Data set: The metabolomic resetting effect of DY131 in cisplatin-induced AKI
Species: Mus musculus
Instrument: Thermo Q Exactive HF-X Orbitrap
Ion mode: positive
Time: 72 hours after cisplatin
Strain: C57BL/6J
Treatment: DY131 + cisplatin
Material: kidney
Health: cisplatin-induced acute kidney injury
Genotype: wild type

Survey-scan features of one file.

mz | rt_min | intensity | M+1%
120.1 | 3.53 | 8.8e4 | -
225.0 | 3.53 | 7.7e4 | -
159.1 | 3.53 | 6.4e4 | -
608.5 | 3.55 | 2.6e5 | -
590.3 | 3.55 | 2.2e5 | -
230.1 | 3.55 | 1.0e5 | -
140.1 | 3.55 | 8.0e4 | -
322.1 | 3.55 | 4.9e4 | -
126.1 | 3.56 | 1.3e5 | -
256.3 | 3.56 | 8.3e4 | -
542.3 | 3.58 | 4.0e5 | -
440.4 | 3.58 | 3.9e5 | -
580.4 | 3.58 | 3.3e5 | -
911.6 | 3.58 | 2.7e5 | -
813.7 | 3.58 | 1.9e5 | -
609.5 | 3.58 | 1.7e5 | -
115.1 | 3.58 | 1.2e5 | -
885.5 | 3.59 | 3.0e5 | -
342.3 | 3.59 | 1.2e5 | -
856.5 | 3.59 | 1.0e5 | -
310.2 | 3.59 | 6.3e4 | -
414.4 | 3.61 | 3.8e5 | -
315.1 | 3.61 | 3.0e5 | -
298.1 | 3.61 | 2.9e5 | -
859.5 | 3.62 | 2.7e5 | -
883.5 | 3.62 | 2.6e5 | -
562.8 | 3.62 | 2.4e5 | -
155.1 | 3.62 | 1.2e5 | -
110.0 | 3.62 | 1.1e5 | -
876.6 | 3.64 | 4.0e5 | 52
259.1 | 3.64 | 4.0e5 | -
721.6 | 3.64 | 2.5e5 | -
187.1 | 3.64 | 1.3e5 | -
89.1 | 3.64 | 9.3e4 | -
264.1 | 3.64 | 9.0e4 | -
834.5 | 3.65 | 3.1e5 | -
470.4 | 3.67 | 2.7e5 | -
308.0 | 3.67 | 2.5e5 | -
204.1 | 3.67 | 1.8e5 | -
878.6 | 3.67 | 1.8e5 | -
575.8 | 3.68 | 2.2e5 | -
880.6 | 3.68 | 1.5e5 | -
553.8 | 3.68 | 1.3e5 | -
861.5 | 3.68 | 9.4e4 | -
316.2 | 3.70 | 2.9e5 | -
597.9 | 3.70 | 2.6e5 | -
337.3 | 3.70 | 2.3e5 | -
333.1 | 3.70 | 1.8e5 | -
790.6 | 3.71 | 3.9e5 | -
577.5 | 3.71 | 2.6e5 | -
835.5 | 3.71 | 1.9e5 | -
479.3 | 3.73 | 2.4e5 | -
554.4 | 3.73 | 9.6e4 | -
80.0 | 3.74 | 6.4e4 | -
341.3 | 3.76 | 3.3e5 | 36
214.1 | 3.76 | 3.2e5 | -
87.1 | 3.76 | 2.8e5 | -
619.9 | 3.76 | 2.2e5 | -
620.4 | 3.76 | 2.1e5 | -
104.1 | 3.77 | 3.7e5 | -
339.3 | 3.77 | 2.8e5 | -
148.0 | 3.77 | 2.7e5 | -
507.4 | 3.77 | 2.7e5 | -
95.1 | 3.77 | 1.8e5 | -
762.5 | 3.77 | 1.3e5 | -
220.0 | 3.77 | 1.1e5 | -
130.1 | 3.77 | 9.0e4 | -
240.1 | 3.80 | 8.8e4 | -
792.6 | 3.82 | 3.3e5 | 40
806.6 | 3.82 | 2.6e5 | 70
641.9 | 3.82 | 2.6e5 | -
629.9 | 3.82 | 1.3e5 | -
328.2 | 3.82 | 4.8e4 | -
139.1 | 3.83 | 4.0e5 | 17
169.1 | 3.83 | 2.3e5 | -
223.1 | 3.83 | 1.9e5 | -
226.2 | 3.83 | 1.8e5 | -
272.1 | 3.83 | 1.1e5 | -
682.9 | 3.83 | 1.0e5 | -
247.1 | 3.83 | 7.7e4 | -
180.1 | 3.83 | 3.0e4 | -
74.1 | 3.83 | 2.3e4 | -
663.9 | 3.85 | 2.5e5 | -
102.1 | 3.85 | 2.2e5 | -
113.1 | 3.85 | 1.6e5 | -
310.2 | 3.85 | 1.6e5 | -
704.9 | 3.85 | 1.1e5 | -
163.1 | 3.85 | 7.5e4 | -
386.3 | 3.86 | 1.9e5 | -
397.3 | 3.86 | 1.8e5 | -
177.1 | 3.86 | 9.4e4 | -
513.3 | 3.86 | 8.7e4 | -
97.1 | 3.86 | 8.2e4 | -
100.1 | 3.86 | 7.2e4 | -
225.0 | 3.86 | 6.9e4 | -
90.1 | 3.86 | 5.9e4 | -
252.2 | 3.86 | 5.5e4 | -
322.2 | 3.86 | 3.7e4 | -
152.1 | 3.86 | 3.3e4 | -
288.2 | 3.88 | 3.9e5 | -
231.1 | 3.88 | 2.9e5 | -
708.4 | 3.88 | 1.1e5 | -
705.4 | 3.88 | 7.9e4 | -
166.1 | 3.88 | 7.5e4 | -
217.2 | 3.88 | 5.7e4 | -
185.0 | 3.88 | 3.7e4 | -
548.4 | 3.89 | 3.0e5 | -
685.9 | 3.89 | 2.7e5 | -
159.0 | 3.89 | 1.3e5 | -
498.6 | 3.89 | 1.2e5 | -
726.9 | 3.89 | 1.2e5 | -
729.9 | 3.89 | 1.1e5 | -
108.1 | 3.89 | 1.1e5 | -
134.0 | 3.89 | 7.2e4 | -
540.4 | 3.91 | 3.8e5 | -
207.1 | 3.91 | 7.3e4 | -
88.1 | 3.91 | 6.5e4 | -
686.4 | 3.92 | 2.0e5 | -
784.0 | 3.92 | 1.4e5 | -
170.1 | 3.94 | 1.6e5 | -
119.0 | 3.95 | 3.8e5 | -
327.1 | 3.95 | 3.0e5 | -
408.1 | 3.95 | 1.6e5 | -
160.1 | 3.95 | 1.0e5 | -
187.1 | 3.95 | 7.7e4 | -
512.3 | 3.97 | 3.8e5 | -
484.3 | 3.97 | 3.7e5 | -
556.1 | 3.97 | 3.2e5 | -
84.1 | 3.97 | 1.9e5 | -
94.0 | 3.97 | 1.6e5 | -
379.1 | 3.97 | 1.5e5 | -
377.1 | 3.97 | 1.4e5 | -
422.1 | 3.98 | 3.3e5 | -
528.3 | 3.98 | 2.2e5 | -
522.0 | 4.00 | 1.7e5 | -
513.3 | 4.01 | 2.7e5 | -
543.3 | 4.01 | 1.5e5 | -
252.1 | 4.01 | 1.2e5 | -
796.5 | 4.01 | 1.1e5 | -
792.9 | 4.01 | 1.1e5 | -
199.1 | 4.01 | 1.0e5 | -
211.0 | 4.01 | 8.8e4 | -
332.1 | 4.03 | 3.7e5 | 27
513.0 | 4.03 | 3.7e5 | -
101.1 | 4.03 | 1.5e5 | -
104.1 | 4.03 | 1.1e5 | -
177.1 | 4.03 | 9.5e4 | -
176.1 | 4.03 | 9.3e4 | -
202.1 | 4.03 | 7.4e4 | -
796.0 | 4.04 | 1.1e5 | -
216.1 | 4.04 | 1.0e5 | -
513.7 | 4.04 | 9.3e4 | -
145.1 | 4.04 | 8.4e4 | -
815.4 | 4.04 | 6.9e4 | -
551.7 | 4.06 | 2.1e5 | -
814.9 | 4.06 | 8.3e4 | 45
818.5 | 4.06 | 5.9e4 | -
402.1 | 4.06 | 5.6e4 | -
164.1 | 4.06 | 3.3e4 | -
551.3 | 4.07 | 2.5e5 | -
536.7 | 4.07 | 2.4e5 | -
566.7 | 4.07 | 1.3e5 | -
124.1 | 4.07 | 6.0e4 | -
172.1 | 4.07 | 3.0e4 | -
566.0 | 4.09 | 2.0e5 | -
566.3 | 4.09 | 1.8e5 | -
595.7 | 4.09 | 1.1e5 | -
552.0 | 4.09 | 8.3e4 | -
162.1 | 4.09 | 7.8e4 | -
793.4 | 4.09 | 7.6e4 | -
837.5 | 4.09 | 6.5e4 | -
843.0 | 4.09 | 5.7e4 | -
581.0 | 4.11 | 1.3e5 | -
96.0 | 4.11 | 5.3e4 | -
785.5 | 4.11 | 4.8e4 | -
81.0 | 4.11 | 4.5e4 | -
601.7 | 4.12 | 3.9e5 | -
330.2 | 4.12 | 2.0e5 | -
225.0 | 4.12 | 1.4e5 | -
244.0 | 4.12 | 1.4e5 | -
581.4 | 4.12 | 7.8e4 | -
180.0 | 4.12 | 7.3e4 | -
914.5 | 4.14 | 3.3e5 | 60
580.7 | 4.14 | 1.6e5 | -
596.0 | 4.14 | 6.0e4 | -
915.1 | 4.15 | 3.0e5 | 23
148.0 | 4.15 | 2.0e5 | -
198.1 | 4.15 | 1.4e5 | -
595.4 | 4.15 | 1.3e5 | -
200.0 | 4.15 | 1.3e5 | -
461.3 | 4.15 | 6.9e4 | -
610.4 | 4.15 | 6.5e4 | -
528.7 | 4.15 | 5.0e4 | -
135.6 | 4.15 | 4.4e4 | -
616.4 | 4.17 | 3.6e5 | -
936.6 | 4.17 | 2.5e5 | 40
937.1 | 4.17 | 1.9e5 | 33
332.2 | 4.17 | 1.4e5 | -
483.3 | 4.17 | 1.1e5 | -
265.1 | 4.17 | 5.9e4 | -
483.8 | 4.17 | 4.1e4 | -
461.8 | 4.17 | 2.7e4 | -
255.1 | 4.17 | 2.5e4 | -
631.1 | 4.18 | 2.6e5 | -
528.0 | 4.18 | 2.2e5 | -
505.3 | 4.18 | 1.4e5 | -
610.7 | 4.18 | 9.1e4 | -
385.3 | 4.18 | 7.6e4 | -
505.8 | 4.18 | 5.4e4 | -
135.0 | 4.18 | 4.3e4 | -
337.2 | 4.18 | 2.5e4 | -
645.1 | 4.20 | 4.0e5 | 31
203.1 | 4.20 | 3.5e5 | -
645.4 | 4.20 | 3.3e5 | -
660.1 | 4.20 | 2.8e5 | -
174.0 | 4.20 | 2.7e5 | -
645.7 | 4.20 | 2.2e5 | -
190.0 | 4.20 | 1.7e5 | -
660.4 | 4.20 | 1.5e5 | -
958.6 | 4.20 | 1.4e5 | 57
108.1 | 4.20 | 1.3e5 | -
959.1 | 4.20 | 1.3e5 | 31
527.3 | 4.20 | 1.3e5 | -
256.3 | 4.20 | 9.6e4 | -
660.7 | 4.20 | 9.5e4 | -
602.4 | 4.20 | 7.5e4 | -
925.5 | 4.20 | 6.8e4 | -
295.1 | 4.20 | 4.6e4 | -
215.1 | 4.20 | 4.3e4 | -
1002.6 | 4.20 | 4.2e4 | 71
248.1 | 4.20 | 3.8e4 | -
488.1 | 4.20 | 3.5e4 | -
980.6 | 4.21 | 8.9e4 | 61
131.1 | 4.21 | 6.5e4 | -
90.1 | 4.21 | 6.4e4 | -
160.1 | 4.21 | 6.3e4 | -
218.1 | 4.21 | 6.0e4 | -
210.1 | 4.21 | 3.4e4 | -
520.3 | 4.21 | 3.1e4 | -
234.2 | 4.21 | 2.0e4 | -
1003.1 | 4.23 | 5.3e4 | -
253.1 | 4.23 | 4.2e4 | -
1024.6 | 4.23 | 3.3e4 | -
268.1 | 4.24 | 4.0e5 | -
496.3 | 4.24 | 2.6e5 | -
674.7 | 4.24 | 1.7e5 | -
674.4 | 4.24 | 1.6e5 | -
689.1 | 4.24 | 1.5e5 | -
549.3 | 4.24 | 9.2e4 | -
981.1 | 4.24 | 7.0e4 | -
271.1 | 4.24 | 6.0e4 | -
309.2 | 4.24 | 2.4e4 | -
88.0 | 4.26 | 2.2e5 | -
610.0 | 4.26 | 1.1e5 | -
85.1 | 4.26 | 3.3e4 | -
74.1 | 4.26 | 1.8e4 | -
250.0 | 4.27 | 6.7e4 | -
625.0 | 4.27 | 6.3e4 | -
703.8 | 4.27 | 6.1e4 | -
285.1 | 4.27 | 4.6e4 | -
295.1 | 4.27 | 4.2e4 | -
615.4 | 4.27 | 4.2e4 | -
185.0 | 4.29 | 5.8e4 | -
237.2 | 4.29 | 4.5e4 | -
733.4 | 4.29 | 4.1e4 | -
658.7 | 4.29 | 3.4e4 | -
1025.1 | 4.29 | 3.2e4 | -
704.1 | 4.31 | 8.6e4 | -
256.2 | 4.31 | 5.5e4 | -
593.4 | 4.31 | 5.1e4 | -
110.1 | 4.31 | 5.0e4 | -
719.1 | 4.31 | 4.7e4 | -
299.1 | 4.31 | 3.0e4 | -
614.7 | 4.31 | 2.9e4 | -
212.1 | 4.31 | 2.6e4 | -
175.0 | 4.32 | 1.9e5 | -
150.1 | 4.32 | 9.3e4 | -
259.1 | 4.32 | 8.1e4 | -
157.1 | 4.32 | 7.4e4 | -
224.1 | 4.32 | 4.3e4 | -
339.1 | 4.32 | 2.3e4 | -
700.1 | 4.32 | 1.8e4 | -
139.1 | 4.34 | 4.0e5 | 17
268.1 | 4.34 | 2.9e5 | -
659.7 | 4.34 | 2.3e5 | -
184.1 | 4.34 | 2.0e5 | -
792.6 | 4.34 | 1.8e5 | 54
162.1 | 4.34 | 1.6e5 | -
758.6 | 4.34 | 1.2e5 | 54
689.4 | 4.34 | 1.2e5 | -
675.1 | 4.34 | 1.0e5 | -
807.6 | 4.34 | 9.1e4 | -
263.1 | 4.34 | 8.2e4 | -
570.3 | 4.34 | 7.1e4 | -
784.6 | 4.34 | 6.5e4 | -
488.2 | 4.34 | 6.2e4 | -
288.2 | 4.34 | 5.2e4 | -
818.6 | 4.34 | 4.2e4 | -
234.0 | 4.34 | 3.9e4 | -
80.0 | 4.34 | 3.7e4 | -
729.5 | 4.34 | 2.0e4 | -
355.1 | 4.35 | 3.0e5 | -
689.8 | 4.35 | 6.2e4 | -
103.1 | 4.35 | 5.7e4 | -
675.4 | 4.35 | 4.8e4 | -
704.4 | 4.37 | 6.6e4 | -
281.1 | 4.37 | 6.1e4 | -
479.3 | 4.37 | 5.9e4 | -
308.1 | 4.37 | 2.0e4 | -
385.3 | 4.38 | 3.8e5 | 34
303.1 | 4.38 | 2.5e5 | -
174.1 | 4.38 | 1.9e5 | -
162.1 | 4.38 | 1.3e5 | -
718.8 | 4.38 | 5.6e4 | -
91.1 | 4.38 | 4.6e4 | -
81.0 | 4.38 | 3.1e4 | -
126.1 | 4.40 | 3.7e5 | -
210.1 | 4.40 | 2.5e5 | 11
258.1 | 4.40 | 2.0e5 | -
603.3 | 4.40 | 1.8e5 | 36
638.3 | 4.40 | 1.7e5 | 35
226.2 | 4.40 | 1.4e5 | -
643.3 | 4.40 | 1.1e5 | 30
202.1 | 4.40 | 8.2e4 | -
659.3 | 4.40 | 6.4e4 | 54
733.1 | 4.40 | 4.6e4 | -
237.2 | 4.40 | 4.2e4 | -
265.1 | 4.40 | 2.5e4 | -
214.1 | 4.41 | 3.2e5 | -
86.1 | 4.41 | 1.5e5 | -
254.1 | 4.41 | 1.3e5 | -
808.6 | 4.41 | 6.2e4 | -
522.3 | 4.41 | 5.9e4 | -
877.5 | 4.41 | 5.4e4 | 33
810.6 | 4.41 | 5.1e4 | -
760.6 | 4.41 | 5.0e4 | -
143.1 | 4.41 | 4.8e4 | -
74.1 | 4.41 | 4.4e4 | -
225.2 | 4.41 | 2.6e4 | -
113.1 | 4.43 | 3.3e5 | -
159.1 | 4.43 | 9.6e4 | -
117.1 | 4.43 | 6.6e4 | -
900.0 | 4.43 | 6.1e4 | -
151.1 | 4.43 | 5.6e4 | -
856.0 | 4.43 | 4.2e4 | -
196.0 | 4.44 | 3.4e5 | 9
298.1 | 4.44 | 2.7e5 | 17
304.1 | 4.44 | 8.9e4 | -
505.3 | 4.44 | 8.9e4 | -
110.1 | 4.44 | 8.3e4 | -
194.2 | 4.44 | 6.0e4 | -
217.1 | 4.44 | 5.5e4 | -
209.2 | 4.44 | 3.7e4 | -
343.1 | 4.44 | 3.7e4 | -
650.7 | 4.44 | 3.2e4 | -
227.1 | 4.44 | 2.1e4 | -
605.7 | 4.44 | 2.0e4 | -
129.1 | 4.46 | 2.1e5 | -
85.1 | 4.46 | 1.6e5 | -
74.1 | 4.46 | 1.0e5 | -
943.6 | 4.46 | 9.9e4 | 56
97.1 | 4.46 | 9.8e4 | -
922.0 | 4.46 | 7.6e4 | -
204.1 | 4.46 | 7.4e4 | -
899.5 | 4.46 | 7.2e4 | 52
153.1 | 4.46 | 7.1e4 | -
548.3 | 4.46 | 7.0e4 | -
234.0 | 4.46 | 6.8e4 | -
508.3 | 4.46 | 6.0e4 | -
176.1 | 4.46 | 3.6e4 | -
620.7 | 4.46 | 2.9e4 | -
497.3 | 4.46 | 2.5e4 | -
619.3 | 4.46 | 2.3e4 | -
164.1 | 4.46 | 2.0e4 | -
659.4 | 4.46 | 2.0e4 | -
421.3 | 4.46 | 1.9e4 | -
337.3 | 4.48 | 3.2e5 | 25
83.1 | 4.48 | 1.6e5 | -
944.1 | 4.48 | 1.1e5 | -
524.3 | 4.48 | 9.8e4 | -
921.5 | 4.48 | 9.6e4 | -
650.4 | 4.48 | 7.4e4 | -
635.0 | 4.48 | 6.3e4 | -
98.1 | 4.48 | 6.2e4 | -
597.3 | 4.48 | 5.3e4 | -
80.0 | 4.48 | 3.6e4 | -
170.1 | 4.48 | 3.2e4 | -
182.2 | 4.48 | 2.7e4 | -
673.7 | 4.48 | 2.5e4 | -
190.1 | 4.49 | 1.9e5 | -
664.4 | 4.49 | 1.3e5 | 41
649.7 | 4.49 | 1.1e5 | -
650.1 | 4.49 | 1.1e5 | -
966.1 | 4.49 | 1.1e5 | -
965.6 | 4.49 | 1.0e5 | 59
665.1 | 4.49 | 9.1e4 | -
252.2 | 4.49 | 8.2e4 | -
635.4 | 4.49 | 6.3e4 | -
620.4 | 4.49 | 5.4e4 | -
173.1 | 4.49 | 4.5e4 | -
